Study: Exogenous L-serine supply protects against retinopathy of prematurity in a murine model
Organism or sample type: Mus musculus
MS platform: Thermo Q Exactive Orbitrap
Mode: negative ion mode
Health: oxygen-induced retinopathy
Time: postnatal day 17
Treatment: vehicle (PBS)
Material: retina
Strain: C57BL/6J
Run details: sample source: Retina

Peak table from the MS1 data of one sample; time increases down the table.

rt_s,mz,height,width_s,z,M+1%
1593,172.997,2.1e4,7,-,-
1599,94.996,4.6e4,15,-,-
1599,172.997,2.6e4,46,-,-
1599,154.980,1.4e4,43,-,-
1599,119.039,1.2e4,84,-,-
1608,172.916,4.0e4,15,-,-
1608,149.045,1.3e4,44,-,-
1608,154.912,1.3e4,12,-,-
1610,134.035,2.2e4,178,-,-
1611,94.996,4.6e4,11,-,-
1611,132.055,3.8e4,179,-,-
1611,145.050,3.2e4,135,-,-
1611,131.035,2.5e4,33,-,-
1611,95.024,1.6e4,17,-,-
1612,122.035,4.2e4,32,-,-
1612,175.061,1.3e4,32,-,-
1614,156.942,6.5e4,36,-,-
1615,94.962,4.6e4,8,-,-
1617,94.996,4.4e4,7,-,-
1617,178.982,3.6e4,194,-,-
1623,172.915,3.9e4,14,-,-
1623,120.019,3.4e4,48,-,-
1625,94.996,4.7e4,8,-,-
1626,156.942,6.9e4,19,-,-
1629,94.995,2.9e4,12,-,-
1629,154.911,1.4e4,22,-,-
1629,76.956,1.2e4,23,-,-
1630,172.915,4.0e4,8,-,-
1633,172.998,2.6e4,14,-,-
1633,176.928,1.5e4,66,-,-
1633,154.981,1.5e4,44,-,-
1636,196.934,1.5e4,156,-,-
1643,94.962,3.8e4,16,-,-
1645,156.942,7.6e4,14,-,-
1647,154.980,1.4e4,21,-,-
1649,172.998,2.7e4,29,-,-
1649,176.928,1.4e4,12,-,-
1652,94.963,2.9e4,14,-,-
1655,94.996,4.9e4,15,-,-
1658,156.942,7.3e4,22,-,-
1662,136.935,2.0e4,14,-,-
1667,136.935,1.8e4,6,-,-
1677,122.035,2.8e4,21,-,-
1678,156.942,8.3e4,39,-,-
1681,94.996,4.8e4,7,-,-
1681,94.963,3.0e4,6,-,-
1681,172.997,2.7e4,24,-,-
1681,136.935,2.0e4,51,-,-
1683,94.963,4.9e4,54,-,-
1690,94.996,5.0e4,26,-,-
1696,119.039,1.2e4,18,-,-
1701,149.045,1.2e4,44,-,-
1702,94.962,4.7e4,34,-,-
1702,94.996,3.5e4,10,-,-
1703,154.911,1.5e4,44,-,-
1706,172.916,4.0e4,11,-,-
1712,156.942,8.2e4,84,-,-
1712,94.963,4.7e4,12,-,-
1718,172.997,2.4e4,21,-,-
1723,94.996,4.8e4,18,-,-
1724,154.980,1.4e4,22,-,-
1727,172.998,2.7e4,16,-,-
1729,172.914,1.9e4,12,-,-
1729,176.928,1.7e4,83,-,-
1733,154.981,1.3e4,18,-,-
1735,94.963,4.9e4,14,-,-
1735,145.050,2.3e4,5,-,-
1735,134.034,2.2e4,11,-,-
1736,194.904,1.0e5,29,-,-
1736,76.956,1.2e4,50,-,-
1743,176.928,1.6e4,12,-,-
1746,154.911,1.5e4,52,-,-
1747,94.962,4.9e4,26,-,-
1747,118.992,1.2e4,41,-,-
1749,136.935,2.0e4,61,-,-
1751,94.996,5.1e4,15,-,-
1751,172.997,2.8e4,29,1,11
1751,154.980,1.5e4,40,-,-
1751,149.045,1.3e4,29,-,-
1769,172.916,3.9e4,12,-,-
1778,94.962,4.8e4,10,-,-
1782,94.996,4.9e4,39,-,-
1784,149.045,1.6e4,30,-,-
1789,94.962,4.9e4,14,-,-
1789,118.992,1.2e4,36,-,-
1790,172.916,3.9e4,21,-,-
1793,94.995,4.3e4,11,-,-
1793,172.996,2.5e4,11,-,-
